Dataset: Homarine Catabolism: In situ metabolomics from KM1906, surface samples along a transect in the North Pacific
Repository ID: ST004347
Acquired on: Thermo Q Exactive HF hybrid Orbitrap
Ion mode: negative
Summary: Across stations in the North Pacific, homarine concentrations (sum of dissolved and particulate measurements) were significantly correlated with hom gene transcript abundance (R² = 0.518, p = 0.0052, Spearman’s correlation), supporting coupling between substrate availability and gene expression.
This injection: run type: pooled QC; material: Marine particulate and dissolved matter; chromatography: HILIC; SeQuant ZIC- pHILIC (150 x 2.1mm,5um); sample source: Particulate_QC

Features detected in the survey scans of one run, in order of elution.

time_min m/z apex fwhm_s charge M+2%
16.05 95.024 2.0e5 7 - -
16.05 186.078 1.8e5 11 - -
16.05 177.078 1.5e5 7 - -
16.05 189.078 1.5e5 11 - -
16.05 173.046 1.0e5 12 - -
16.05 94.029 7.1e4 12 - -
16.05 119.060 6.6e4 8 - -
16.05 183.067 6.1e4 9 - -
16.05 112.998 6.0e4 30 - -
16.07 148.051 4.3e5 6 - -
16.07 136.051 4.1e5 6 - -
16.07 92.024 4.0e5 5 - -
16.07 134.035 3.6e5 11 - -
16.07 163.062 3.3e5 11 - -
16.07 65.013 3.3e5 12 - -
16.07 81.045 3.2e5 12 - -
16.07 131.035 3.2e5 6 - -
16.07 107.024 2.3e5 10 - -
16.07 66.009 2.3e5 12 - -
16.07 65.997 2.3e5 11 - -
16.07 211.912 2.2e5 11 - -
16.07 108.019 2.1e5 5 - -
16.07 82.040 2.1e5 6 - -
16.07 147.067 2.1e5 9 - -
16.07 110.035 2.1e5 13 - -
16.07 111.055 2.1e5 5 - -
16.07 123.055 2.0e5 11 - -
16.07 124.051 2.0e5 11 - -
16.07 149.046 1.8e5 10 - -
16.07 125.035 1.5e5 8 - -
16.07 212.235 1.5e5 10 - -
16.07 121.040 1.4e5 15 - -
16.07 152.046 1.3e5 10 - -
16.07 99.019 1.3e5 5 - -
16.07 166.061 1.2e5 13 - -
16.07 69.008 1.1e5 17 - -
16.07 67.029 1.1e5 24 - -
16.07 113.035 9.7e4 7 - -
16.07 140.046 9.0e4 5 - -
16.07 165.077 8.5e4 5 - -
16.07 164.046 8.4e4 7 - -
16.07 100.039 7.5e4 8 - -
16.07 80.011 7.4e4 47 - -
16.07 165.040 7.4e4 29 - -
16.07 216.089 7.0e4 8 - -
16.07 161.082 6.3e4 19 - -
16.07 162.078 6.2e4 5 - -
16.07 184.062 5.8e4 11 - -
16.07 193.073 5.5e4 5 - -
16.07 94.040 4.9e4 5 - -
16.07 164.082 4.9e4 5 - -
16.08 120.056 3.6e5 6 - -
16.08 133.051 2.5e5 6 - -
16.08 173.082 1.3e5 10 - -
16.08 96.056 8.7e4 25 - -
16.08 133.040 8.5e4 18 - -
16.08 120.019 7.9e4 12 - -
16.08 139.050 7.2e4 9 - -
16.08 135.067 6.8e4 9 - -
16.08 200.094 6.5e4 7 - -
16.08 138.030 6.0e4 7 - -
16.08 142.040 5.8e4 11 - -
16.08 188.057 5.4e4 18 - -
16.08 134.985 4.7e4 9 - -
16.10 152.970 1.6e5 98 - -
16.10 212.018 1.1e5 40 - -
16.10 107.037 6.5e4 14 - -
16.10 88.003 4.7e4 23 - -
16.13 84.019 7.1e4 18 - -
16.13 172.007 4.8e4 6 - -
16.16 134.071 1.0e5 18 - -
16.16 116.024 1.0e5 9 - -
16.16 150.030 8.4e4 13 - -
16.16 160.062 6.8e4 8 - -
16.16 111.936 5.3e4 10 - -
16.17 87.008 8.9e4 14 - -
16.17 72.992 6.7e4 12 - -
16.17 95.975 4.5e4 7 - -
16.19 143.071 5.0e4 14 - -
16.20 138.913 7.6e4 55 - -
16.20 123.920 4.8e4 11 - -
16.23 117.018 9.8e4 5 - -
16.23 283.630 5.4e4 8 - -
16.23 135.035 5.0e4 6 - -
16.25 146.035 1.1e5 19 - -
16.25 202.073 1.1e5 6 - -
16.25 172.062 9.6e4 9 - -
16.25 135.055 8.4e4 20 - -
16.25 108.056 8.1e4 16 - -
16.25 216.089 7.7e4 9 - -
16.25 164.082 7.7e4 9 - -
16.25 135.030 6.4e4 18 - -
16.26 89.013 4.9e4 15 - -
16.29 140.046 9.1e4 5 - -
16.29 185.083 5.5e4 10 - -
16.31 165.040 5.8e4 11 - -
16.31 196.928 4.9e4 4 - -
16.32 249.970 6.2e4 9 - -
16.32 104.024 6.2e4 8 - -
16.32 174.066 5.4e4 9 - -
